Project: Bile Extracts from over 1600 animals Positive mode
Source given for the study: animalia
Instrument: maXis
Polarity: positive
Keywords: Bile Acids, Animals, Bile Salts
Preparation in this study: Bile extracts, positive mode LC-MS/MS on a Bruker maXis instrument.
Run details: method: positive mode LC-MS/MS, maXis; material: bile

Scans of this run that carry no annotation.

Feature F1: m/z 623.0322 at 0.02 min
287.9417:4 289.9442:9 290.9286:5 329.9622:5 331.9523:13 333.9509:5 351.9572:8 353.9521:6 393.9691:22 395.9634:5 413.9775:15 415.9721:14 455.9852:23 457.9781:7 475.9911:24 477.9901:37 478.9854:5 540.0062:100 541.0120:12 558.0158:38 559.0200:5 623.0322:92

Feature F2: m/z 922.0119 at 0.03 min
299.1264:3 922.0169:100

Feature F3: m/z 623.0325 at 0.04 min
204.9742:5 287.9455:5 289.9444:7 290.9298:5 329.9601:5 331.9523:11 333.9547:4 351.9615:11 353.9567:4 393.9682:24 413.9779:16 415.9723:14 416.9681:4 455.9893:20 457.9851:6 475.9964:23 477.9910:36 478.9867:5 540.0069:100 541.0072:11 558.0168:33 623.0309:90

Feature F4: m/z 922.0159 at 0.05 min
458.8119:3 623.0019:4 789.9926:5 922.0156:100

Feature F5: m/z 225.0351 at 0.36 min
96.9882:4 98.9842:23 104.0983:8 110.0678:9 122.0712:8 122.0851:7 125.0005:43 135.0904:4 139.0123:4 181.0713:6 184.0720:100 185.0769:9

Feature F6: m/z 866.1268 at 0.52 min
203.0472:6 245.1015:100 246.1060:12 263.1017:5 286.1317:14 374.9651:5 422.1383:5 542.1251:5 643.9039:8 644.0107:36 645.0212:8

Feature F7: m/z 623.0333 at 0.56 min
125.9924:5 287.9481:5 289.9417:7 291.9334:5 331.9496:13 333.9485:5 351.9595:9 373.9727:5 393.9694:18 395.9575:4 413.9747:15 415.9754:12 455.9881:17 457.9783:5 475.9958:22 477.9865:40 478.9860:6 539.8662:5 540.0064:100 541.0102:17 558.0148:31 623.0311:92

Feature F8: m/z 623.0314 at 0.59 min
269.9407:7 289.9441:8 291.9367:8 311.9470:6 331.9541:9 351.9506:8 353.9514:7 373.9627:6 393.9702:22 395.9656:5 413.9715:16 415.9701:19 455.9880:17 457.9791:5 475.9945:21 477.9890:41 478.9894:5 539.8937:5 540.0042:100 541.0055:10 558.0181:39 623.0319:100

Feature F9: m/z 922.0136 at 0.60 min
203.0513:14 281.0569:5 468.7975:5 480.5450:6 922.0143:100

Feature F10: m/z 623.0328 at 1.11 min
287.9445:5 289.9408:7 290.9311:5 291.9363:4 331.9506:13 333.9508:4 351.9564:9 353.9522:7 393.9681:23 395.9676:5 413.9726:16 415.9714:16 416.9571:4 455.9868:23 457.9846:9 475.9939:24 477.9908:42 540.0060:100 541.0148:12 558.0189:34 559.0173:6 623.0309:88

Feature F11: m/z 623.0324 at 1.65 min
269.9353:5 287.9473:6 289.9411:8 290.9274:5 331.9553:14 351.9593:13 353.9551:5 373.9630:5 393.9688:25 395.9686:5 413.9778:17 415.9744:13 455.9882:24 457.9816:6 475.9953:24 477.9885:37 478.9853:5 540.0062:100 541.0056:12 558.0173:36 559.0228:5 623.0328:96

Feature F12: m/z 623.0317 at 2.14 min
287.9478:6 289.9443:9 311.9514:5 329.9585:5 331.9514:14 333.9487:4 351.9622:12 353.9538:7 393.9708:23 395.9655:5 413.9739:15 415.9730:18 455.9863:22 457.9855:7 475.9930:24 477.9898:42 478.9857:5 540.0060:100 541.0102:11 558.0151:33 559.0229:5 623.0306:88

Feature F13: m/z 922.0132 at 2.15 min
677.9940:2 789.9851:4 922.0146:100

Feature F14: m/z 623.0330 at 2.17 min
269.9344:5 287.9486:6 289.9435:10 291.9360:6 331.9560:15 351.9601:11 353.9551:7 373.9661:7 393.9714:27 395.9638:6 413.9753:17 415.9724:15 455.9861:27 457.9803:9 475.9937:25 477.9889:46 539.9055:6 540.0046:100 541.0090:15 558.0150:33 559.0172:5 623.0320:95

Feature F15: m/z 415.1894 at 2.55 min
99.1043:3 134.0262:3 138.1268:5 140.0474:4 140.0673:5 140.1422:100 141.1187:3 141.1460:19 157.0968:3 215.1459:3 312.0001:3 323.0612:6 335.2293:14 336.2351:6 341.0758:3 415.1942:6

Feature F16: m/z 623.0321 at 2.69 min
274.9315:4 289.9439:8 329.9551:5 331.9521:11 333.9499:5 349.9688:4 351.9575:8 373.9643:5 393.9682:20 395.9639:5 411.9821:4 413.9738:13 415.9709:15 455.9874:26 457.9836:7 475.9929:22 477.9890:38 478.9774:4 540.0052:100 541.0084:11 558.0164:36 623.0310:92

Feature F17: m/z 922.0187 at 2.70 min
301.0737:77 302.0723:12 303.0310:3 303.0666:7 400.1028:3 790.0279:4 922.0170:100

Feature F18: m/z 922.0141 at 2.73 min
299.0798:3 301.0215:4 301.0699:20 302.0777:7 922.0166:100

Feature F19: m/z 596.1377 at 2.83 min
150.0951:11 151.0968:10 168.0966:6 182.0634:30 239.0497:18 259.0683:4 270.0453:4 278.9618:4 344.1090:7 377.0929:4 386.9819:4 387.0622:5 387.1216:14 402.0993:22 403.0892:9 410.1308:4 420.1056:100 421.1028:13 422.1064:9 423.1204:6 519.2565:4 596.1381:6

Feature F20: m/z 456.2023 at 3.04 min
105.0711:11 121.0605:12 126.0138:11 133.0630:10 155.0754:10 161.1219:8 171.0808:17 179.1374:9 194.0629:11 207.0402:8 207.1376:10 209.1065:9 221.1014:10 223.1066:12 234.1006:14 249.1261:100 250.1233:16 251.1335:7 280.1049:8 280.1652:85 281.1696:17 314.1260:9

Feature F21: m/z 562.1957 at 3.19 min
109.0650:3 149.0900:5 162.0804:4 165.0907:100 166.0908:13 201.0413:3 231.1426:3 234.0777:19 235.0610:4 235.1054:8 236.1153:3 241.0814:4 243.1220:4 252.1856:5 259.0247:5 261.1532:20 301.2210:5 327.0780:3 366.1686:3 386.1599:14 387.1821:4 410.1530:5

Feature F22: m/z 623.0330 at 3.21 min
125.9938:5 287.9426:5 289.9455:8 290.9275:5 291.9392:5 329.9579:6 331.9533:13 351.9590:11 353.9535:7 393.9705:26 395.9667:6 413.9759:17 415.9702:15 455.9868:22 457.9875:7 475.9935:27 477.9907:40 478.9890:5 540.0067:100 541.0071:14 558.0190:33 623.0317:84

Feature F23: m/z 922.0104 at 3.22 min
135.1179:3 166.0880:3 169.0918:3 175.9894:4 262.1031:2 274.1028:3 290.1295:3 301.1390:3 346.1163:3 370.1132:3 395.0877:3 408.1294:3 424.1039:3 493.1497:3 501.0207:3 532.0992:3 565.9640:3 677.9717:5 789.9948:5 855.2153:3 922.0227:100

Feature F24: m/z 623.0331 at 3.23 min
245.9374:5 287.9477:5 289.9434:9 290.9313:5 331.9545:12 349.9643:5 351.9555:11 352.9491:5 353.9558:5 373.9629:5 393.9671:23 413.9802:15 415.9738:12 455.9889:21 457.9785:8 475.9921:23 477.9902:43 478.9830:5 540.0059:100 541.0112:12 558.0163:36 623.0332:94

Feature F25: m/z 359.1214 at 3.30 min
121.1054:5 225.0975:5 229.1009:23 243.1125:8 253.0558:6 253.0888:8 255.1129:9 257.0952:100 258.0801:12 259.1018:5 270.0633:5 271.1161:11 272.0879:5 281.1676:5 283.1060:20 285.0859:7 298.0670:5 299.0823:6 327.0975:12 341.0961:5 342.1089:5 359.1193:10

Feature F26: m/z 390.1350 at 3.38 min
117.0724:10 129.0690:12 137.0580:47 151.0745:31 155.0866:31 163.0741:13 191.0838:11 204.0952:15 219.1156:57 229.0946:13 232.0904:11 237.0898:33 238.0948:13 239.1100:11 247.1122:84 248.1133:21 253.1173:11 264.1161:16 279.1367:100 280.1426:21 310.1811:85 311.1795:16

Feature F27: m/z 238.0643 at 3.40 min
117.0641:48 129.0713:58 130.0786:26 141.0712:27 142.0758:38 143.0830:84 155.0797:34 159.0438:25 162.0511:71 165.0416:27 171.0560:75 179.0508:43 180.0624:100 193.0646:27 195.0750:40 197.0157:57 198.0901:27 202.0206:29 207.0843:29 215.0251:75 219.1171:36 229.0370:37

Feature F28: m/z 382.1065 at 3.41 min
233.0671:5 234.0998:6 235.1069:5 249.1263:27 250.1337:10 251.1324:6 271.1077:23 272.1041:7 280.1647:22 281.1783:13 301.0787:4 302.1484:100 303.1545:11 313.2109:5 323.0928:8 327.0845:5 331.2090:17 336.1089:9 354.1327:13 355.1231:6 373.9563:4 382.1102:6

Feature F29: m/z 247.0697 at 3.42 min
117.0672:44 128.0615:46 129.0702:60 131.9765:49 143.0794:33 149.0138:36 155.0807:45 161.0389:47 162.0534:40 171.0540:50 174.9558:70 179.0036:34 180.0649:33 195.0791:44 197.0121:39 198.0861:37 202.0134:38 206.0830:44 207.0863:100 211.0287:38 215.0069:53 232.0931:38

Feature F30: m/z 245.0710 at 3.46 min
129.0699:73 141.0697:36 143.0885:50 155.0839:67 157.0428:43 171.0554:51 178.9997:42 180.0629:100 184.0035:44 194.0803:36 197.0122:45 199.0142:36 201.9948:35 202.0800:36 204.0840:36 205.0942:42 213.0944:55 214.9925:39 215.0271:84 219.1181:51 223.0143:37 228.0268:55

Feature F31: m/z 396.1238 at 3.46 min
232.0798:6 234.0696:8 245.0938:16 249.1221:6 250.9379:9 258.0329:22 271.1083:43 272.1111:9 288.0943:7 289.1226:7 294.1829:11 316.1671:100 317.1646:19 323.1013:7 331.0847:8 340.0534:9 349.1098:9 357.0745:17 358.0582:8 375.0807:16 376.0707:18 396.1230:9

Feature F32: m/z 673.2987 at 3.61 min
126.0379:6 130.0816:5 144.0685:14 186.0717:10 191.0930:4 204.0869:8 216.0855:5 231.1122:11 232.1227:5 249.1278:26 276.1736:77 277.1801:14 278.1672:4 294.1821:100 295.1582:10 295.1875:18 470.1921:18 470.2231:36 471.2211:10 498.0683:5 498.1406:7 516.1526:6

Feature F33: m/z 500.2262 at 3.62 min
105.0714:3 117.0687:3 137.0591:7 151.0763:5 155.0835:3 163.0778:3 219.1167:9 220.1286:2 221.0879:3 225.0809:3 229.0860:3 232.0909:2 237.0923:4 247.1105:25 248.1100:3 253.1250:3 279.1355:42 280.1392:10 324.1946:100 325.1960:20 326.2012:3 500.2214:16

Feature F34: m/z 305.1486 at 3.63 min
146.0605:7 172.0990:7 184.0934:7 185.1100:8 186.1143:19 199.1245:10 214.1131:22 215.1203:7 217.1064:8 227.1168:100 228.1223:18 229.1294:7 245.1257:7 255.1145:7 259.1049:7 259.1408:14 273.1229:74 274.1223:8 287.1339:91 288.1061:8 288.1377:16 305.1476:49

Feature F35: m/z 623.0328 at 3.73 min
269.9378:4 287.9481:4 289.9410:5 290.9288:4 331.9529:9 333.9486:4 351.9567:6 353.9531:4 391.9779:4 393.9699:17 395.9672:4 413.9738:10 415.9747:13 455.9860:17 457.9772:6 475.9904:20 477.9884:34 478.9883:4 540.0071:98 541.0101:11 558.0164:28 623.0325:100

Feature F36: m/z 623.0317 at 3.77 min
269.9365:4 289.9440:8 290.9286:5 331.9540:12 333.9495:5 351.9584:7 352.9386:4 353.9542:4 393.9701:22 395.9683:6 413.9748:17 415.9731:14 416.9654:4 455.9868:19 457.9831:6 475.9922:19 477.9886:41 478.9820:5 540.0059:98 541.0072:12 558.0181:33 623.0325:100

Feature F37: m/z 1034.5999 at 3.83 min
337.2511:12 338.2541:3 462.2661:100 463.2695:33 464.2673:10 480.2765:51 481.2800:16 482.2773:5 498.2872:37 499.2904:11 500.2879:4 516.2972:14 517.3008:5 1031.5933:10 1032.5961:7

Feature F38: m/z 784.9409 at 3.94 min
266.1530:4 337.2511:19 338.2534:5 395.2567:5 413.2624:8 462.2666:95 463.2705:34 464.2624:8 480.2750:34 481.2820:11 484.2508:5 498.2841:22 499.2879:4 500.2861:4 502.2615:11 516.2996:9 520.2712:22 521.2674:8 538.1846:7 538.2795:100 539.2845:29 540.2806:8

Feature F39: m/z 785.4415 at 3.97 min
337.2505:16 338.2584:4 395.2502:4 413.2642:8 414.2739:4 462.2667:97 463.2693:33 464.2646:8 465.2687:4 480.2758:39 481.2827:11 482.2773:4 484.2403:4 498.2887:23 499.2896:8 502.2558:10 516.2974:9 520.2677:24 521.2701:8 538.2798:100 539.2843:33 540.2849:11

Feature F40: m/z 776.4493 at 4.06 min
319.2411:3 337.2515:16 338.2542:5 462.2657:100 463.2690:31 464.2675:9 465.2709:2 480.2759:42 481.2791:14 482.2789:4 498.2869:27 499.2909:8 500.2885:3 516.2971:10 517.3013:4

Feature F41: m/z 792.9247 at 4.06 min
126.0227:4 319.2461:5 337.2507:23 338.2577:9 462.1166:4 462.1721:4 462.2667:100 463.2659:28 464.2645:11 480.2725:30 481.2814:11 482.2713:3 498.2932:16 499.2896:6 500.2160:13 516.2948:8 518.2131:3 520.2695:6 538.2126:4 538.2817:13 539.3008:4 554.2432:6

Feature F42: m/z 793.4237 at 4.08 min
227.1428:3 337.2526:17 338.2576:6 462.2648:100 463.2698:38 464.2652:11 480.1941:3 480.2763:36 481.2756:11 498.2853:19 499.2948:5 500.2153:11 501.2266:5 516.3018:4 518.1898:4 520.2203:4 520.2741:3 538.2806:12 539.2783:6 554.2403:7 555.2473:3 560.2639:4

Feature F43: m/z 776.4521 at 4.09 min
319.2400:3 337.2510:16 338.2555:4 462.2657:100 463.2688:31 464.2665:10 480.2759:41 481.2789:13 482.2791:4 498.2866:27 499.2905:9 500.2872:3 516.2976:10 517.3007:3

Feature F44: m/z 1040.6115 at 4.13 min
462.2664:74 463.2692:23 464.2656:11 465.2727:6 480.2784:66 481.2804:19 482.2769:9 498.2882:87 499.2886:25 500.2912:10 516.2981:49 517.3004:15 518.2988:6 520.2667:6 538.2812:100 539.2849:29 540.2825:9 1013.5928:5 1031.5974:57 1032.6001:35 1033.6060:15 1034.6047:5

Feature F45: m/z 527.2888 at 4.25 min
126.0205:15 148.0040:57 208.0623:11 227.1421:23 227.1789:9 241.1968:8 319.2362:19 337.2513:58 338.2555:12 395.2502:25 396.2537:9 413.2651:39 414.2695:11 462.2655:100 463.2685:29 464.2574:9 480.2785:10 484.2483:47 502.2594:45 503.2656:11 520.2698:35 521.2777:16

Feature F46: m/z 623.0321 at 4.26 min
269.9366:5 287.9471:4 289.9423:8 290.9258:5 291.9375:4 331.9521:10 351.9558:8 353.9553:6 373.9663:5 393.9678:21 395.9621:5 413.9772:15 415.9715:15 455.9863:21 457.9813:8 475.9942:22 477.9894:37 478.9815:5 540.0054:100 541.0098:12 558.0171:34 623.0317:97

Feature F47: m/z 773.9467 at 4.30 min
319.2392:3 337.2515:16 338.2541:4 462.2649:100 463.2697:30 464.2659:9 480.2769:43 481.2792:12 482.2769:4 498.2877:26 499.2910:9 500.2888:2 516.2976:9 517.3040:3

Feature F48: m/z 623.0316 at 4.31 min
269.9391:4 287.9455:4 289.9427:6 331.9519:12 351.9575:8 353.9568:4 373.9626:4 393.9679:19 413.9745:15 415.9730:13 455.9897:18 457.9820:6 475.9937:20 477.9874:38 478.9844:5 540.0051:99 541.0051:11 558.0164:33 559.0229:4 623.0319:100

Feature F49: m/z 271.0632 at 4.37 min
140.0256:39 142.0249:7 158.0522:4 165.0215:26 167.0168:11 168.0209:3 193.0184:3 193.0883:3 195.0151:3 207.0833:4 208.1009:38 209.1051:5 216.0539:3 218.0812:3 226.0354:7 242.0655:3 243.0684:22 244.0641:4 245.0657:5 254.0493:3 254.1066:13 271.0630:100

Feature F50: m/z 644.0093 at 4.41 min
159.0228:5 165.0958:5 228.0796:4 251.1668:5 321.2531:5 337.2404:5 379.3099:5 397.3068:12 399.2847:6 415.2627:5 415.3125:10 416.3268:6 433.3288:7 462.2607:10 464.2525:4 464.2909:7 554.2416:100 555.2490:33 556.2443:9 560.2562:7 572.2529:10 644.0115:5

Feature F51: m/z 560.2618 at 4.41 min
126.0195:4 133.0990:3 148.0005:3 170.0452:3 175.1374:3 185.1326:3 241.9817:3 242.0171:2 268.1198:3 283.2032:3 337.2351:4 361.1355:2 464.2792:4 506.2832:3 520.2434:2 524.2391:4 541.2371:2 554.2460:7 555.2366:3 557.2488:2 558.2346:7 560.2635:100

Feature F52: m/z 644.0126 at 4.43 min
165.0874:10 166.0376:5 201.0895:4 255.2072:6 337.2431:5 397.3109:6 415.3157:6 450.1751:4 450.2013:6 462.2049:4 503.2308:6 518.1376:5 520.2465:6 536.2361:8 540.2427:5 554.0619:5 554.2468:100 555.1785:5 555.2551:24 556.2645:14 572.2664:11 573.2540:7

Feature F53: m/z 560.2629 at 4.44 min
126.0267:5 130.0488:2 133.1015:2 147.9967:6 173.1335:2 197.0760:2 201.1625:2 208.0640:3 213.1648:2 241.9885:3 255.2120:3 301.2445:2 337.2397:5 361.1400:3 470.3356:3 506.2287:4 524.2346:3 530.3680:4 554.2413:6 557.2383:4 558.2397:6 560.2626:100

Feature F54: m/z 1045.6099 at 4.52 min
337.2523:10 351.2673:8 462.2654:46 463.2676:19 464.2671:6 476.1723:4 476.2820:100 477.2874:33 478.2812:9 480.2754:23 481.2845:8 494.2918:49 495.2978:13 496.2997:5 498.2372:5 498.2818:16 499.2970:5 512.3015:20 513.3042:5 516.2923:8 530.3067:11 552.2980:4

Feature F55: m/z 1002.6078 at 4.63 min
339.2668:2 464.2816:100 465.2849:32 466.2828:10 467.2837:2 482.2916:14 483.2950:4 500.3020:3

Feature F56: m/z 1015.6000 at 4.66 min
337.2514:17 338.2549:4 462.2660:88 463.2041:4 463.2703:26 464.2821:100 465.2847:29 466.2836:12 480.2761:35 481.2807:12 482.2894:17 483.2905:4 486.2647:8 498.2863:21 499.2888:7 500.3012:5 504.2791:9 516.2984:8 522.2822:24 523.2888:12 538.2707:4 965.5203:4

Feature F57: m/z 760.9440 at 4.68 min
148.0011:3 184.0726:31 337.2482:3 339.2700:4 462.2650:15 463.2674:5 464.2808:100 465.2863:32 466.2818:10 467.2869:3 480.2755:4 482.2947:15 483.2933:6 484.2922:3 486.2645:24 487.2678:5 498.2877:3 504.2738:20 505.2818:6 522.2853:44 523.2869:16 524.2861:5

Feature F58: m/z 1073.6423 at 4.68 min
383.2924:3 462.2693:4 464.2845:26 465.2811:6 466.2898:3 482.2899:6 500.3013:3 502.3134:3 520.3085:100 521.2183:4 521.3154:33 522.3085:11 538.2319:5 538.3207:54 539.3217:25 540.3237:7 556.3300:12 557.3167:3 574.3447:4 635.3520:3 651.3790:5 652.3687:4

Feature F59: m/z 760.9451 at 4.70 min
126.0234:3 184.0730:65 337.2357:5 339.2621:4 462.1975:3 462.2636:20 463.2718:8 464.2803:100 465.2863:32 466.2825:12 480.2719:5 482.2909:14 483.2895:5 486.2677:17 487.2738:8 498.2838:6 500.3041:3 504.2780:22 505.2833:7 522.2869:51 523.2928:12 524.2897:4

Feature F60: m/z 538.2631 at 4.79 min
148.0037:100 149.0079:8 149.9995:14 185.0835:7 337.2500:14 359.2330:18 360.2357:8 365.2605:7 377.2371:10 395.2565:38 396.2593:13 413.2687:49 414.2705:15 464.2696:10 484.2495:70 485.2464:20 502.2594:27 503.2498:24 520.1597:11 520.2499:45 521.2413:16 521.2729:15

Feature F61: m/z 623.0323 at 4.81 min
269.9360:7 289.9444:6 290.9190:5 331.9525:12 333.9528:5 351.9592:6 373.9679:5 393.9663:27 395.9675:9 413.9754:16 415.9703:12 445.2891:15 455.9841:18 457.9816:5 475.9931:26 477.9883:46 478.9832:5 539.9030:6 540.0059:100 541.0046:13 558.0151:35 623.0304:100

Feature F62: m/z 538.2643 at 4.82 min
126.0229:7 148.0047:100 150.0018:10 250.1140:7 319.2496:7 337.2424:7 359.2286:8 377.2447:10 377.2877:8 395.2519:26 396.2611:8 399.3207:7 401.3159:9 413.2648:38 414.2624:16 484.2475:52 485.2507:13 486.2449:12 502.2507:28 503.2443:10 520.2559:25 521.2312:10

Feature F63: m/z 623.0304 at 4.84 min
125.9912:5 289.9419:6 290.9292:4 291.9396:4 329.9544:4 331.9518:14 351.9586:7 353.9544:5 373.9656:4 393.9706:21 395.9647:4 413.9732:12 415.9728:13 455.9877:18 457.9860:5 475.9922:19 477.9900:38 478.9858:5 540.0063:100 541.0129:13 558.0170:31 623.0314:99
